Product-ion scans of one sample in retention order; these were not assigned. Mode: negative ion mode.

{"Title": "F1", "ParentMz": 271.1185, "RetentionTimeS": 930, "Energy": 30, "mz_array": [59.014,87.009,198.159,227.130,262.174,271.120], "intensity_array": [50.88,50.88,27.34,31.76,24.80,100.00]}

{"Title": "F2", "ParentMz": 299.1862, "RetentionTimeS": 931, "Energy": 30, "mz_array": [59.014,87.009,281.214,299.190], "intensity_array": [65.09,41.28,30.98,100.00]}

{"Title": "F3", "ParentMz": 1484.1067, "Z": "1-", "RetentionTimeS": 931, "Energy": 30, "mz_array": [203.221,254.144,279.233,297.284,721.961,726.546,756.564], "intensity_array": [11.76,10.90,100.00,14.70,10.64,15.59,23.21]}

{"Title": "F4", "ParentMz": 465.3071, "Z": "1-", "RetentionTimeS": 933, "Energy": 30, "mz_array": [59.014,205.822,251.291,405.288], "intensity_array": [100.00,14.11,16.27,42.85]}

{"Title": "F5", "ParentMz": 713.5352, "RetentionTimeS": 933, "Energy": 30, "mz_array": [92.127,267.234,269.249,281.249,444.297,450.305], "intensity_array": [3.33,3.54,14.82,100.00,3.22,8.96]}

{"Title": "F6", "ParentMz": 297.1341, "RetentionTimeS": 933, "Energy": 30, "mz_array": [297.137,297.203,297.243,297.281], "intensity_array": [5.27,5.70,100.00,14.10]}

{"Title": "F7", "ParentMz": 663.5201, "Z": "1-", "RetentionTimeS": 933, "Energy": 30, "mz_array": [178.201,186.646,306.865,312.118], "intensity_array": [100.00,80.03,72.95,76.90]}

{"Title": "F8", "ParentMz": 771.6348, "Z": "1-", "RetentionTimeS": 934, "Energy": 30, "mz_array": [241.218,242.221,269.248,281.252,295.264,309.274,689.532], "intensity_array": [100.00,52.25,21.47,25.20,26.05,12.30,25.59]}

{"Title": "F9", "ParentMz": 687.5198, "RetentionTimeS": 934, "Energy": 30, "mz_array": [241.217,446.303,464.316], "intensity_array": [100.00,3.93,7.73]}

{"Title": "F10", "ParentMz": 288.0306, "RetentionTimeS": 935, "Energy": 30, "mz_array": [59.014,185.963,203.972,227.974,228.980], "intensity_array": [100.00,5.24,11.53,13.75,3.00]}

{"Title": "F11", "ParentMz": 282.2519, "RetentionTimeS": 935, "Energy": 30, "mz_array": [83.050,99.045,127.041,229.137,271.966,282.251], "intensity_array": [9.96,12.20,6.62,6.51,6.26,100.00]}

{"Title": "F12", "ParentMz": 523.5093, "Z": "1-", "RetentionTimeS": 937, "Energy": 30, "mz_array": [121.030,159.962,357.276,414.068,523.510], "intensity_array": [1.57,1.38,1.63,1.43,100.00]}

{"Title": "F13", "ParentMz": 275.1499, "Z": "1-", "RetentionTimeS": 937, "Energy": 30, "mz_array": [57.035,59.014,83.029,87.009,275.153], "intensity_array": [31.57,66.21,26.49,42.19,100.00]}

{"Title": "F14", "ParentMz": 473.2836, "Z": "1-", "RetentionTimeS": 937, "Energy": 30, "mz_array": [57.034,59.014,87.009,143.073,167.202,260.204,296.919,405.817,473.283], "intensity_array": [6.85,21.77,8.41,6.13,6.67,6.10,6.20,5.73,100.00]}

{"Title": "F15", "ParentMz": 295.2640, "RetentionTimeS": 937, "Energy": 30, "mz_array": [76.678,295.265], "intensity_array": [10.33,100.00]}

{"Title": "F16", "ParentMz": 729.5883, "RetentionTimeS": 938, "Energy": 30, "mz_array": [77.017,242.004,267.233,267.266,268.237,279.235,280.237,281.248,282.253,293.250,294.253,307.267,658.540], "intensity_array": [5.50,5.28,100.00,9.14,54.59,7.84,8.96,62.35,50.20,9.09,8.51,6.33,6.98]}

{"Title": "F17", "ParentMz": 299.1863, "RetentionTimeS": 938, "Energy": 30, "mz_array": [59.014,66.986,66.991,87.009,177.795,217.003,299.189], "intensity_array": [91.44,32.51,30.18,57.55,33.18,76.98,100.00]}

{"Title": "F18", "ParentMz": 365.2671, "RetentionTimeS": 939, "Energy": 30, "mz_array": [71.888,168.199,189.058,249.037,265.212,283.265,365.269], "intensity_array": [17.90,13.78,17.27,15.61,16.74,100.00,33.47]}

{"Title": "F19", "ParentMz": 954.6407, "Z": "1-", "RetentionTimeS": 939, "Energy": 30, "mz_array": [113.041,141.017,283.266,295.267,435.394,804.909], "intensity_array": [7.67,100.00,8.70,8.55,7.19,7.96]}

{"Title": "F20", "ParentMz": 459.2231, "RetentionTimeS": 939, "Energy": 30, "mz_array": [59.014,87.009,113.060,155.902,208.764,290.818,294.108,456.339,459.228], "intensity_array": [100.00,33.18,36.99,29.81,28.44,28.74,28.47,26.90,56.45]}

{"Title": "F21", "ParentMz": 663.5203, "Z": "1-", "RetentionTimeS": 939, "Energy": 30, "mz_array": [74.782,100.934,134.286,147.392,171.913,181.423,218.430,257.975], "intensity_array": [87.11,100.00,84.57,74.90,85.89,81.69,77.10,85.01]}

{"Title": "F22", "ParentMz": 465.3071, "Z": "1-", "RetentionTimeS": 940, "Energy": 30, "mz_array": [59.014,98.852,106.060,109.911,328.391,405.288], "intensity_array": [100.00,18.10,18.79,16.88,19.09,38.65]}

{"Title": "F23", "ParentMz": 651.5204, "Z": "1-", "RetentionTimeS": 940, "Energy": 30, "mz_array": [113.060,194.921,313.374,386.969,398.030,402.408], "intensity_array": [93.02,82.96,83.01,88.92,100.00,87.79]}

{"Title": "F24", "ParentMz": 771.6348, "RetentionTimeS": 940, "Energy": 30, "mz_array": [241.218,267.233,269.249,276.843,281.248,282.254,283.266,295.264,297.282,309.281,310.285,313.942], "intensity_array": [14.59,15.04,31.42,10.12,72.31,12.59,20.30,100.00,15.91,18.65,30.10,10.31]}

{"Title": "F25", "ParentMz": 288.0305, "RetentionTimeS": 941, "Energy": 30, "mz_array": [59.014,185.963,203.972,227.973,228.981], "intensity_array": [100.00,5.52,10.33,14.01,4.77]}

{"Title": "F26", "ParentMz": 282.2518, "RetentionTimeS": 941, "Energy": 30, "mz_array": [53.954,69.651,109.645,116.543,118.141,270.479,282.252], "intensity_array": [8.50,6.46,7.00,7.45,8.31,7.21,100.00]}

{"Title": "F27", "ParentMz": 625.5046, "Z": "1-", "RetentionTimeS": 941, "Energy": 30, "mz_array": [71.685,391.611,424.760,565.536], "intensity_array": [91.89,87.65,85.89,100.00]}

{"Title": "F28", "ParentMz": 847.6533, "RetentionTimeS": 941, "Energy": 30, "mz_array": [142.879,168.043,267.233,268.237,269.248,270.250,281.250,282.254,283.266,284.268,295.264,296.267,297.279,298.283,305.250,495.326,546.378,723.760,766.571,772.582,773.611,774.618], "intensity_array": [3.05,44.92,23.49,12.55,26.07,18.30,9.77,5.64,9.89,4.95,24.48,21.31,27.81,19.21,3.36,4.05,3.04,3.11,3.14,3.85,100.00,14.22]}

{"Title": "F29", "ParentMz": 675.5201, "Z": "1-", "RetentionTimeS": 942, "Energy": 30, "mz_array": [179.875,325.308,439.188,641.791], "intensity_array": [100.00,94.58,97.17,89.60]}

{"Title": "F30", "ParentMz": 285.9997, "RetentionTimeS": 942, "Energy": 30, "mz_array": [59.014,64.321,78.194,117.475,125.252,135.458,160.826], "intensity_array": [100.00,21.44,16.53,17.46,17.92,18.18,17.35]}

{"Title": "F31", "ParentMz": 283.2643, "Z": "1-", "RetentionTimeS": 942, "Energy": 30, "mz_array": [83.050,283.264], "intensity_array": [0.51,100.00]}

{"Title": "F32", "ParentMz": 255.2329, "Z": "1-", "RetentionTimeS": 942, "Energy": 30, "mz_array": [87.009,255.233], "intensity_array": [0.72,100.00]}

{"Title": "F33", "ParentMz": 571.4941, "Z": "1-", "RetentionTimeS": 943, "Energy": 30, "mz_array": [61.988,83.005,122.137,149.966,429.159], "intensity_array": [100.00,88.67,85.69,71.39,80.08]}

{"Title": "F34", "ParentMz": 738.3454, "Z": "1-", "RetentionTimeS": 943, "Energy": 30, "mz_array": [77.773,384.708], "intensity_array": [100.00,93.70]}

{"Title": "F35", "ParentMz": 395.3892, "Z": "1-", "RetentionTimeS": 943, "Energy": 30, "mz_array": [395.389], "intensity_array": [100.00]}

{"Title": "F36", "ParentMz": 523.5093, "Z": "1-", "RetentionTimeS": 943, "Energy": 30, "mz_array": [87.009,88.250,88.257,119.474,123.485,138.307,141.249,317.390,523.509], "intensity_array": [37.62,36.89,46.22,30.47,29.44,33.13,31.98,34.64,100.00]}

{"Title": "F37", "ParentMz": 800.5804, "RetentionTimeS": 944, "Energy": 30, "mz_array": [121.029,281.247,283.265,295.264,295.306,296.268,310.994,522.326,800.581], "intensity_array": [22.95,2.56,2.55,100.00,3.98,8.13,2.37,2.64,20.45]}

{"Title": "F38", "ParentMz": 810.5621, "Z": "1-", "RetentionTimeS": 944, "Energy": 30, "mz_array": [279.233,280.235,448.316,466.332,728.560,729.564], "intensity_array": [100.00,4.76,2.73,9.30,25.12,4.05]}

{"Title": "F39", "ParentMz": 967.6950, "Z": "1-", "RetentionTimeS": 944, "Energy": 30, "mz_array": [154.027,281.247,298.069,372.835,610.923,787.965,967.696], "intensity_array": [3.93,0.55,1.19,0.53,0.55,0.70,100.00]}

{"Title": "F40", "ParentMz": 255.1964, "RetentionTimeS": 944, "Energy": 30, "mz_array": [255.124,255.198,255.233,255.259], "intensity_array": [0.62,8.54,100.00,1.73]}

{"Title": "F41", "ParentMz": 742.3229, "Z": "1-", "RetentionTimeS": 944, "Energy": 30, "mz_array": [106.146,267.233,277.218,278.221,279.233,281.248,282.254,283.259,342.863,425.067,472.450,480.347], "intensity_array": [3.32,6.04,13.38,10.11,100.00,22.01,14.62,5.52,3.32,3.27,4.17,9.75]}

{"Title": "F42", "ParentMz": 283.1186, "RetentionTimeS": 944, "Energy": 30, "mz_array": [282.250,283.157,283.196,283.264], "intensity_array": [2.24,0.64,1.61,100.00]}

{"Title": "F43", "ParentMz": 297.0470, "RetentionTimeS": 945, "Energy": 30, "mz_array": [57.035,261.007], "intensity_array": [100.00,79.75]}

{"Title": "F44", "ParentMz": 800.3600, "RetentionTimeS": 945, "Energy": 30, "mz_array": [121.030,255.233,281.247,295.264,296.269,522.318], "intensity_array": [29.05,4.06,5.39,100.00,10.61,7.30]}

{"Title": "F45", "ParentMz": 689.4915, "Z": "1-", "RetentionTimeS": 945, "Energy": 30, "mz_array": [241.217,242.221,448.319,466.332], "intensity_array": [100.00,7.31,4.35,10.26]}

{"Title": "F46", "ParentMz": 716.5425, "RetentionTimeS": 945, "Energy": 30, "mz_array": [84.999,116.158,141.969,241.218,255.235,267.233,269.248,281.248,282.254,349.425,464.315,688.574], "intensity_array": [5.91,6.48,6.87,35.30,6.45,9.34,100.00,48.68,16.64,5.46,8.23,6.73]}

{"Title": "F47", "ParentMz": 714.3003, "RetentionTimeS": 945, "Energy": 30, "mz_array": [253.219,267.233,267.265,281.249,432.288,450.302,464.314,485.963,642.318], "intensity_array": [4.65,57.37,4.77,100.00,4.23,9.23,5.02,3.74,3.92]}

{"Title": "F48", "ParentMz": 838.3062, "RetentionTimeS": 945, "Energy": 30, "mz_array": [100.934,113.062,158.975,162.961,215.970,353.652,676.853], "intensity_array": [100.00,23.77,39.06,22.30,22.92,25.17,25.22]}

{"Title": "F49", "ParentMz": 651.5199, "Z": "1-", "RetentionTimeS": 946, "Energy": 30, "mz_array": [322.089,371.429,397.918,437.737,512.692], "intensity_array": [100.00,70.26,77.59,82.42,87.21]}

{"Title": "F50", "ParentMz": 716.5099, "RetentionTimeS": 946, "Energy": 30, "mz_array": [84.033,121.030,140.011,241.218,269.249,270.254,281.249,282.251,283.256,434.294,452.314,464.316,594.342], "intensity_array": [4.42,6.54,6.20,12.10,91.16,5.09,100.00,37.43,15.99,6.96,8.92,5.65,6.37]}

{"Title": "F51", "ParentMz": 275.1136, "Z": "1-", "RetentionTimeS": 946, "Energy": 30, "mz_array": [59.014,99.044,212.769], "intensity_array": [100.00,32.15,30.59]}

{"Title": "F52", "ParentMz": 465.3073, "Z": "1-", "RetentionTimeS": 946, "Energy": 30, "mz_array": [59.014,248.132,405.285,455.915], "intensity_array": [100.00,27.49,35.23,25.88]}

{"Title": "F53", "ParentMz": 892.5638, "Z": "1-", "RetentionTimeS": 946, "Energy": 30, "mz_array": [103.096,196.093,244.942,279.233,286.164,290.797,301.357,332.312,728.556], "intensity_array": [13.39,12.96,12.27,100.00,11.69,13.27,13.76,12.89,46.70]}

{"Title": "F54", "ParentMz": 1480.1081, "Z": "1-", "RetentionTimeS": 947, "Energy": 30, "mz_array": [279.233,280.237,338.128,466.331,728.560,729.570,787.129,1160.716], "intensity_array": [100.00,7.04,4.08,11.98,32.01,4.64,3.99,4.00]}

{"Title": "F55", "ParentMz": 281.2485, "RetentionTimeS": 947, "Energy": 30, "mz_array": [281.141,281.183,281.249,281.330], "intensity_array": [0.63,0.73,100.00,0.74]}

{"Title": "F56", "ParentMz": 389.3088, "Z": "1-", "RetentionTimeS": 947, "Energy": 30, "mz_array": [59.014,67.166,72.648,102.141,106.020], "intensity_array": [100.00,5.94,5.02,5.20,4.33]}

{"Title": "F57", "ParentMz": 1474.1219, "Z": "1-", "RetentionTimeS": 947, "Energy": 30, "mz_array": [269.248,279.233,280.237,281.249,282.252,283.264,295.264,448.322,466.331,480.303,728.560,729.562,744.556,745.560], "intensity_array": [15.36,67.53,3.94,100.00,5.36,31.45,24.98,2.98,6.11,2.90,25.56,2.89,46.56,5.26]}

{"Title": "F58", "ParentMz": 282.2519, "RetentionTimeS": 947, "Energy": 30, "mz_array": [50.296,50.563,58.427,65.241,85.143,91.265,132.530,225.182,243.982,282.252], "intensity_array": [8.33,8.00,8.03,7.73,8.64,8.58,8.99,7.57,8.71,100.00]}

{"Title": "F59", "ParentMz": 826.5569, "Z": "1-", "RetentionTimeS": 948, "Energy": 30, "mz_array": [140.012,269.248,279.235,281.208,281.249,282.253,283.264,295.264,480.309,744.555,745.561], "intensity_array": [3.72,12.42,6.25,3.20,100.00,5.28,34.84,21.36,4.11,28.47,5.66]}

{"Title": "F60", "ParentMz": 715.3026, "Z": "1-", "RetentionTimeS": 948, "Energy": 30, "mz_array": [140.012,269.248,281.249,282.252,283.255,432.290,433.291,434.299,450.296,451.303,452.309], "intensity_array": [3.35,8.62,100.00,62.65,7.75,2.06,3.10,2.43,3.86,5.88,2.47]}

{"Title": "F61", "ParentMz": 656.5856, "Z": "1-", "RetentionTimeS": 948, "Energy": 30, "mz_array": [116.134,187.860,311.293,329.058,403.849,407.084,420.691,597.562], "intensity_array": [16.28,17.68,19.29,17.75,18.71,16.92,14.45,100.00]}

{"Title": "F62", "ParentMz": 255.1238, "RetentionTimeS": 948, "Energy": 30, "mz_array": [52.047,255.124], "intensity_array": [79.97,100.00]}

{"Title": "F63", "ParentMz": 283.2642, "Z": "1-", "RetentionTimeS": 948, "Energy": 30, "mz_array": [83.050,283.264], "intensity_array": [0.50,100.00]}

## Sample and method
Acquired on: Thermo Orbitrap ID-X Tribrid
Run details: method: negative mode lipidomics, C18; run type: pooled QC; chromatography: Reversed phase; Thermo Accucore Vanquish C18+ UHPLC (100 x 2.1mm, 1.5um); material: Worms
Project: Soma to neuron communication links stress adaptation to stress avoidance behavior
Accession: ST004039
